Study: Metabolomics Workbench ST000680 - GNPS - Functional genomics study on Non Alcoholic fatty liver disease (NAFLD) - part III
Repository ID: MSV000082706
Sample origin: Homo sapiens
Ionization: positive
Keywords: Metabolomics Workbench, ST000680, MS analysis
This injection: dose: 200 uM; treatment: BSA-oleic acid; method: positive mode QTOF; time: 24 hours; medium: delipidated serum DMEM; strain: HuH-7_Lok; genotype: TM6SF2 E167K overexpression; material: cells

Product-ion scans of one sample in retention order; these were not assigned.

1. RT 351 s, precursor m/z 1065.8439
[184.0735,12]
[542.4936,6]
[666.4810,6]
[703.5770,100]
[704.5736,8]
[725.5527,59]
[1065.8500,27]

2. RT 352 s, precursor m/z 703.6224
[86.0977,4]
[125.0001,9]
[184.0731,100]
[685.5656,17]
[701.3331,8]

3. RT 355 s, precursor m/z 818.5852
[184.0726,93]
[339.2896,100]
[365.3057,95]
[629.5582,7]
[731.5453,11]
[760.5699,10]
[783.5555,14]
[801.5679,48]

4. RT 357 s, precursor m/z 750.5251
[184.0712,3]
[478.3188,3]
[504.3451,2]
[565.5176,9]
[577.5232,3]
[578.5222,25]
[609.4846,42]
[750.5259,100]

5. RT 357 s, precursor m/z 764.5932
[184.0728,20]
[337.2736,3]
[579.5298,6]
[623.5046,40]
[706.5388,100]

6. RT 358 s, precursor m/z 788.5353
[385.2726,4]
[603.5369,69]
[647.5061,100]
[730.5402,12]
[788.5304,97]

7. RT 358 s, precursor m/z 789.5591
[603.5353,7]
[604.5392,54]
[647.5039,7]
[648.5086,100]
[731.5476,9]

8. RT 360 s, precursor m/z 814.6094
[184.0725,11]
[628.5347,3]
[629.5397,18]
[756.5544,100]

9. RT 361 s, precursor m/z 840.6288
[184.0721,10]
[782.5685,100]
[840.6273,24]

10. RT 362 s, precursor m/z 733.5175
[86.0980,3]
[125.0002,7]
[184.0733,100]
[185.0762,42]
[731.2188,11]

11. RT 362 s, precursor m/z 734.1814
[124.9999,4]
[184.0734,100]
[185.0762,21]
[186.0784,3]

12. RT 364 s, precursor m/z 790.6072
[184.0730,13]
[732.5555,100]
[790.6083,22]

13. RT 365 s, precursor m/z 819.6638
[184.0735,11]
[732.5558,100]
[761.5732,3]

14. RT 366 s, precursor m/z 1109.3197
[184.0737,10]
[549.4969,4]
[571.4575,3]
[695.4554,5]
[705.5916,15]
[706.5888,10]
[727.5858,16]
[728.5859,8]
[732.5559,93]
[733.5629,7]
[754.5380,100]
[755.5287,6]
[758.5623,5]
[1109.3263,58]

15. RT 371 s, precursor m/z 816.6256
[184.0724,13]
[631.5591,3]
[758.5710,100]
[816.6221,24]

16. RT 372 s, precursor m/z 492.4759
[224.2419,5]
[236.2366,46]
[252.2641,4]
[254.2476,5]
[264.2660,27]
[282.2822,2]
[462.4577,4]
[474.4637,12]
[475.2920,4]
[492.4800,100]

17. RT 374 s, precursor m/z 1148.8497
[184.0739,10]
[721.4724,6]
[746.5766,7]
[747.5739,3]
[758.5698,100]
[759.5718,47]
[780.5530,92]
[781.5536,49]
[1148.8429,38]

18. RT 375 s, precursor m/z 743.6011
[184.0730,36]
[600.5046,15]
[601.5139,17]
[602.5147,100]

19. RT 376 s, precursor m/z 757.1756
[184.0734,100]
[185.0749,11]
[576.5169,4]
[628.5316,7]
[732.5466,6]
[732.5675,8]
[733.5334,6]
[733.5585,12]
[754.5358,19]
[754.5682,7]
[755.5281,7]
[755.5549,17]

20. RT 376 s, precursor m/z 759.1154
[86.0977,4]
[125.0001,8]
[184.0731,100]
[185.0758,12]

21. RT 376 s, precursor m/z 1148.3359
[184.0737,5]
[721.4752,6]
[746.5688,13]
[758.5222,4]
[758.5728,100]
[759.5723,9]
[759.6036,3]
[780.5521,91]
[784.5939,3]
[1148.3292,42]

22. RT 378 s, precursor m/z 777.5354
[184.0741,23]
[214.0857,9]
[476.3223,7]
[478.3512,6]
[549.4984,14]
[575.4923,7]
[591.5232,7]
[592.5385,100]
[636.5024,27]
[690.5093,7]
[719.5854,6]
[746.5679,7]
[758.5809,10]
[769.5620,7]

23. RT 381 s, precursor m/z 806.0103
[184.0734,33]
[185.0798,3]
[623.5000,17]
[649.5234,17]
[650.5193,16]
[746.5701,15]
[747.4893,12]
[747.5735,100]
[748.5723,9]
[784.5710,8]
[784.5943,11]
[785.5787,9]
[785.5988,9]
[786.5981,6]

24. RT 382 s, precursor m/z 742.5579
[313.2744,4]
[314.2788,6]
[599.5051,11]
[600.5101,16]
[601.5123,100]

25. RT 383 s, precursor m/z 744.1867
[125.0030,6]
[135.1115,4]
[184.0748,51]
[313.2752,31]
[333.2902,4]
[575.4791,5]
[575.5110,29]
[599.5234,4]
[600.5137,27]
[601.4741,4]
[601.5114,39]
[602.5165,100]
[603.5206,74]
[741.5937,4]

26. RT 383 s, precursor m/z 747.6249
[124.9999,5]
[184.0731,100]
[185.0762,35]
[745.1854,8]

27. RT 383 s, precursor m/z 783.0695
[125.0025,4]
[184.0734,100]
[185.0783,4]
[746.5623,3]
[747.5803,3]
[748.5247,3]
[758.5784,9]
[759.5693,5]
[780.5648,10]
[781.5510,3]
[783.0753,7]

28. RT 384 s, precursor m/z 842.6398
[184.0729,11]
[784.5876,100]
[842.6403,20]

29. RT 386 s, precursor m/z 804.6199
[184.0731,15]
[649.5200,13]
[746.5695,100]

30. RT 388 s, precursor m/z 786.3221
[184.0727,100]
[185.0760,28]
[186.0765,9]

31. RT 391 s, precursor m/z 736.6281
[124.9995,6]
[184.0724,100]
[185.0754,58]
[186.0772,32]
[734.2265,10]

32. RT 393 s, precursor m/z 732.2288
[184.0738,100]
[185.0770,7]
[591.5264,4]

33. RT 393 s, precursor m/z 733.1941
[184.0739,100]
[185.0767,15]

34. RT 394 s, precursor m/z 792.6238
[184.0732,13]
[365.3026,3]
[607.5614,5]
[651.5367,100]
[734.5687,30]

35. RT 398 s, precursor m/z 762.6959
[86.0977,3]
[124.9998,8]
[184.0728,100]
[185.0755,59]
[186.0774,35]
[760.1604,14]

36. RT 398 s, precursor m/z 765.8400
[184.0736,26]
[185.0762,17]
[186.0776,23]
[187.0805,8]
[341.3065,4]
[625.5196,100]

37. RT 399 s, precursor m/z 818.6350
[184.0727,10]
[760.5851,100]
[818.6396,23]

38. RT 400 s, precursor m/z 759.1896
[184.0730,100]
[185.0757,11]
[617.5533,3]

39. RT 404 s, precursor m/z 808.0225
[146.9815,5]
[184.0730,46]
[185.0749,4]
[603.5213,4]
[603.5414,7]
[625.4949,8]
[625.5197,29]
[749.5182,63]
[786.6067,57]
[787.6061,100]
[788.6052,32]
[788.6367,8]

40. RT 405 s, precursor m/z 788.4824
[124.9994,7]
[184.0722,100]
[185.0750,52]
[186.0768,26]
[523.3589,3]
[786.0905,13]

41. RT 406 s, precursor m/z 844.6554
[184.0729,10]
[786.6027,100]
[844.6566,19]

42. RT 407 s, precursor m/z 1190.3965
[184.0730,5]
[749.5154,6]
[774.5945,6]
[786.6016,88]
[787.6083,5]
[808.5870,100]
[809.5894,8]
[1190.3915,30]

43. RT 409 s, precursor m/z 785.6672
[184.0731,100]
[185.0761,11]
[784.0874,4]

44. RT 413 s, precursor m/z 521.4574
[69.0734,1]
[121.0982,1]
[135.1151,1]
[211.2104,1]
[237.2233,1]
[237.2457,1]
[253.2722,1]
[264.2684,11]
[265.2737,13]
[282.2804,2]
[283.2844,2]
[491.4880,1]
[503.4975,4]
[521.4579,100]

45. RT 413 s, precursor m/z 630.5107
[203.1764,3]
[211.2036,5]
[283.2102,3]
[285.2435,56]
[293.2312,5]
[309.2449,7]
[311.2352,11]
[361.2704,8]
[385.2651,4]
[385.2800,11]
[595.4767,19]
[613.4808,12]
[613.5066,5]
[630.5153,100]

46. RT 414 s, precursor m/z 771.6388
[184.0729,13]
[340.2906,3]
[341.2991,4]
[628.5401,23]
[629.5398,23]
[630.5454,100]

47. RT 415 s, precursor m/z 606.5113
[219.2101,3]
[283.2276,18]
[285.2407,9]
[307.2357,3]
[309.2441,21]
[311.2578,23]
[335.2521,7]
[337.2737,33]
[339.2877,14]
[361.2880,3]
[363.2851,6]
[571.4779,42]
[589.4805,16]
[606.5188,100]

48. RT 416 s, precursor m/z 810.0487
[184.0728,100]

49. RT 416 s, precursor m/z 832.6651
[184.0723,13]
[604.5352,3]
[745.5590,5]
[774.6025,100]

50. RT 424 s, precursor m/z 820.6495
[184.0727,15]
[679.5667,37]
[762.6034,100]

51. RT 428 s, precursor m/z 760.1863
[184.0731,100]
[185.0754,4]
[618.5516,8]
[619.5558,10]

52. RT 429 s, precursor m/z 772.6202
[184.0729,18]
[629.5502,10]
[630.5562,16]
[631.5583,100]

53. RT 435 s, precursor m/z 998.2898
[267.0020,1]
[281.0524,4]
[297.0800,1]
[341.0186,4]
[355.0714,17]
[371.1003,16]
[429.0909,13]
[445.1218,13]
[503.1106,6]
[519.1478,3]
[720.5604,1]
[963.2140,2]
[963.2632,10]
[998.2921,100]

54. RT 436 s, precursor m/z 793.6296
[184.0733,6]
[185.0765,3]
[186.0780,4]
[187.0815,1]
[605.5573,1]
[608.5601,1]
[630.5518,1]
[651.5370,1]
[652.5385,12]
[749.5205,1]
[750.5164,2]
[776.6066,1]
[791.6070,1]
[793.6312,100]

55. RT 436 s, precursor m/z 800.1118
[184.0731,100]
[313.2771,9]
[339.2893,46]
[365.3088,4]
[603.5325,51]
[621.5411,14]
[627.5265,9]
[657.5730,5]
[658.5599,6]
[751.5204,12]
[752.5264,9]
[788.6230,83]
[789.6179,69]
[800.1066,21]

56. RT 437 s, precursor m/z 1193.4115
[184.0739,20]
[783.6273,11]
[784.5778,17]
[784.6174,11]
[788.5853,12]
[788.6160,100]
[788.6571,4]
[789.6093,49]
[790.6138,17]
[810.5955,94]
[810.6564,9]
[814.6452,27]
[815.6359,6]
[838.6382,9]

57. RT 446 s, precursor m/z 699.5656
[59.0636,17]
[88.1121,1]
[310.2203,2]
[426.3174,4]
[601.5001,11]
[699.5702,100]

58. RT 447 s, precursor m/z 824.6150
[146.9814,1]
[184.0725,1]
[619.5669,2]
[641.5492,6]
[644.6049,1]
[681.5838,1]
[682.5797,2]
[683.5886,12]
[765.5407,11]
[806.6628,1]
[824.6183,100]

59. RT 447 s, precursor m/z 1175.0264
[313.2731,3]
[339.2910,19]
[549.4929,11]
[567.4974,3]
[573.4876,42]
[584.5268,23]
[591.4962,7]
[606.4506,4]
[607.4546,7]
[608.4479,3]
[608.5281,100]
[634.5502,4]
[1175.0360,6]

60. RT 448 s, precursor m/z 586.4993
[285.2420,6]
[286.2462,10]
[287.2472,6]
[311.2581,6]
[312.2619,14]
[313.2706,20]
[314.2779,21]
[315.2803,14]
[339.2873,5]
[340.2930,10]
[341.2966,9]
[550.4904,6]
[551.4963,100]
[569.5052,9]

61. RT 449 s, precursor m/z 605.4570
[213.1611,3]
[215.1416,5]
[223.0526,13]
[241.0627,4]
[243.1740,3]
[271.2056,15]
[279.1138,45]
[297.1243,7]
[335.1758,35]
[343.0806,4]
[493.1866,5]
[549.2551,7]
[587.5027,4]
[605.4548,100]

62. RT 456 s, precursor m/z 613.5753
[311.2621,5]
[312.2610,14]
[313.2657,17]
[314.2708,9]
[339.2896,9]
[340.2933,26]
[341.2969,28]
[342.2993,17]
[576.5104,6]
[577.5103,7]
[578.5154,100]
[596.5298,7]

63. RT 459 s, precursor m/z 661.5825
[203.1799,7]
[269.2273,10]
[270.2303,7]
[287.2377,15]
[288.2409,13]
[337.2739,22]
[338.2791,16]
[339.2910,88]
[340.2943,81]
[361.2763,13]
[362.2783,18]
[364.2944,6]
[626.5228,78]
[644.5334,100]

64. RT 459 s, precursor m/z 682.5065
[496.2701,9]
[497.2712,12]
[552.3312,7]
[553.3353,18]
[608.3976,6]
[609.4006,26]
[664.4649,4]
[665.4631,100]

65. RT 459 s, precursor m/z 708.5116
[439.2042,8]
[495.2697,7]
[495.2929,3]
[551.3026,6]
[551.3294,22]
[567.5655,9]
[607.3808,17]
[607.3969,6]
[607.4225,8]
[663.4630,74]
[708.5156,100]

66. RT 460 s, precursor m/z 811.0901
[184.0739,26]
[626.5745,13]
[627.5791,69]
[628.5267,11]
[630.6078,6]
[630.6331,5]
[648.6241,15]
[648.6545,9]
[670.5817,9]
[751.5114,10]
[751.5870,100]
[752.5587,23]
[786.5917,8]
[808.6084,12]

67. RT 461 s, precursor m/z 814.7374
[124.9999,7]
[184.0729,100]
[185.0758,40]
[796.6812,22]
[812.0908,10]

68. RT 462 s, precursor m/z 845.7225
[184.0726,16]
[787.6659,100]

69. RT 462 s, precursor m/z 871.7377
[184.0730,14]
[813.6870,100]
[871.7361,18]

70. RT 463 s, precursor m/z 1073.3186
[266.9974,2]
[281.0512,3]
[341.0225,3]
[355.0704,12]
[356.0670,6]
[371.1017,9]
[372.1010,5]
[429.0891,5]
[430.0900,5]
[445.1237,7]
[446.1204,4]
[504.1189,2]
[1038.2648,10]
[1073.3132,100]

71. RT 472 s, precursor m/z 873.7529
[184.0727,12]
[815.7020,100]
[873.7524,27]

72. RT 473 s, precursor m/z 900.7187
[184.0724,8]
[601.5160,3]
[842.6617,100]
[900.7097,37]

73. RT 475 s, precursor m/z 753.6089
[88.1138,4]
[321.2076,20]
[377.2303,6]
[612.5825,12]
[612.6135,6]
[633.4738,45]
[693.4948,100]
[694.4853,10]
[694.5323,5]
[736.6686,3]

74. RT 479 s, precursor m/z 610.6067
[309.2382,5]
[311.2574,34]
[313.2746,16]
[337.2681,6]
[337.2828,3]
[339.2903,56]
[341.3080,13]
[575.5037,100]
[577.5265,5]
[592.5994,4]
[593.5168,12]
[610.6064,7]

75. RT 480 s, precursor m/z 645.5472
[205.1940,1]
[271.2413,2]
[289.2530,4]
[339.2903,18]
[363.2885,2]
[535.4854,1]
[553.4988,2]
[627.5373,12]
[643.4832,1]
[645.5406,100]

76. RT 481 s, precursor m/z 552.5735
[240.2649,6]
[264.2665,13]
[268.2993,26]
[282.2766,5]
[284.2990,9]
[504.5218,2]
[534.5464,52]
[535.4432,3]
[552.5714,100]

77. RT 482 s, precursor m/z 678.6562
[59.0628,11]
[184.0754,5]
[197.0795,3]
[198.0821,3]
[264.2711,2]
[340.3049,7]
[341.2918,4]
[602.5974,5]
[643.5550,10]
[643.5963,2]
[660.6282,6]
[661.4478,4]
[661.5695,10]
[678.6499,100]

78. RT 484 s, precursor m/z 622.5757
[339.2911,26]
[340.2937,42]
[604.5421,100]

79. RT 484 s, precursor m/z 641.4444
[339.2907,13]
[340.2942,33]
[341.2969,36]
[342.2997,18]
[604.5411,8]
[605.5428,13]
[606.5465,100]
[624.5564,9]

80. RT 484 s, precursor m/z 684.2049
[147.0627,1]
[207.0310,2]
[221.0843,3]
[267.0027,2]
[281.0484,3]
[295.1020,2]
[341.0187,15]
[355.0712,11]
[371.1100,1]
[400.9835,2]
[429.0884,26]
[489.0584,2]
[563.0731,1]
[684.2052,100]

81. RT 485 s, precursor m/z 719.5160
[321.2115,35]
[377.2391,5]
[578.5208,4]
[603.4539,2]
[604.5408,2]
[659.4944,47]
[719.5146,100]

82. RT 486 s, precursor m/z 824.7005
[184.0733,8]
[264.2686,7]
[278.2841,16]
[397.3755,7]
[619.6042,8]
[626.6249,11]
[628.6509,3]
[641.5885,14]
[644.6370,54]
[662.6525,9]
[683.6019,100]
[765.5807,90]
[806.6934,99]

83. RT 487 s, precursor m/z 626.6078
[327.2910,60]
[339.2911,57]
[591.5372,100]
[609.5486,9]

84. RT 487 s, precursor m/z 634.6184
[250.2562,2]
[268.2625,5]
[278.2838,4]
[286.2746,3]
[327.2919,4]
[328.2938,3]
[598.5933,4]
[616.5358,2]
[616.6037,49]
[617.4292,5]
[634.6135,100]

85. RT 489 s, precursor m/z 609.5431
[278.2812,4]
[313.2773,4]
[327.2930,40]
[339.2901,35]
[353.3148,4]
[591.5350,100]
[591.5973,10]
[609.5463,55]

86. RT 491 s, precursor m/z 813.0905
[184.0735,77]
[184.0941,10]
[264.2633,15]
[265.2738,10]
[266.2921,6]
[627.5228,13]
[632.6057,24]
[632.6325,21]
[632.6523,35]
[633.6490,10]
[650.6451,100]
[651.6443,13]
[794.6826,15]

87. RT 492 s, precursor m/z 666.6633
[339.2893,14]
[340.2930,24]
[341.2961,17]
[365.3055,9]
[366.3084,18]
[367.3117,13]
[629.5450,3]
[630.5522,5]
[631.5577,100]
[648.6298,6]
[649.5676,19]

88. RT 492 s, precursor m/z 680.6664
[439.2006,5]
[495.2670,21]
[551.3286,24]
[607.3920,34]
[663.4547,100]
[680.6678,6]

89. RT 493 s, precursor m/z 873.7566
[184.0724,22]
[185.0758,3]
[786.6038,8]
[815.6984,100]

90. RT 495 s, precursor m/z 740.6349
[311.2612,3]
[339.2895,42]
[365.3055,6]
[367.3008,12]
[423.3506,3]
[441.3389,28]
[467.3784,4]
[599.5078,18]
[658.5472,15]
[705.5835,64]
[723.5953,100]

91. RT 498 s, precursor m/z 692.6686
[300.2748,5]
[301.1414,6]
[318.2897,8]
[339.2883,32]
[340.2929,54]
[341.2962,29]
[366.3092,5]
[391.3196,15]
[392.3255,38]
[393.3275,30]
[413.2680,13]
[414.2707,18]
[657.5729,100]
[675.5874,95]
